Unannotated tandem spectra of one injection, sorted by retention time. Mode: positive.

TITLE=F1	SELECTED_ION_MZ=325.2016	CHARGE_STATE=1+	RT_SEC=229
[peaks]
* 83.0494/55.9
* 91.0543/63.0
* 93.0701/67.6
* 95.0856/58.2
* 99.0442/84.2
* 107.0856/54.0
* 109.0649/56.5
* 123.0805/68.0
* 125.0963/100.0
* 289.1802/55.4
$$$$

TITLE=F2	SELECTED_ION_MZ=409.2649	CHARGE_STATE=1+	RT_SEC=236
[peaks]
* 93.0701/60.0
* 95.0492/52.4
* 99.0443/64.6
* 107.0856/78.3
* 109.0647/56.7
* 123.0804/84.7
* 125.0962/100.0
* 133.1011/52.9
* 149.0963/53.7
* 153.0910/53.8
$$$$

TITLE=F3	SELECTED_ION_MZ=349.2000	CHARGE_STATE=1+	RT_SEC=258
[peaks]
* 93.0700/11.9
* 99.0442/20.2
* 105.0700/12.4
* 107.0856/14.4
* 109.0649/14.3
* 123.0805/12.5
* 135.0805/11.4
* 145.1014/13.3
* 331.1897/15.4
* 349.1992/100.0
$$$$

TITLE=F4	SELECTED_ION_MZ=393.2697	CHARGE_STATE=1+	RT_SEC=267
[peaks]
* 83.0494/54.9
* 99.0442/73.3
* 107.0856/72.3
* 123.0805/62.6
* 125.0962/82.4
* 127.1119/94.6
* 135.0805/62.2
* 163.1119/69.3
* 205.1223/89.5
* 393.2646/100.0
$$$$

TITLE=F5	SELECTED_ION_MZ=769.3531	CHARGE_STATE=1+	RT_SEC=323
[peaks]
* 83.0497/6.7
* 107.0856/11.2
* 109.1017/6.9
* 121.1016/8.0
* 125.0964/7.7
* 141.0927/7.1
* 227.1286/11.0
* 285.1829/7.4
* 704.9460/6.8
* 769.3514/100.0
$$$$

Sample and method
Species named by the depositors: Homo sapiens
Mass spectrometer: Q Exactive
Preparation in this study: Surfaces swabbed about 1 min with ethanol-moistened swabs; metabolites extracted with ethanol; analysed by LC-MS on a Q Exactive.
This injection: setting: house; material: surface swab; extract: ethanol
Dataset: Homechem LCMS data
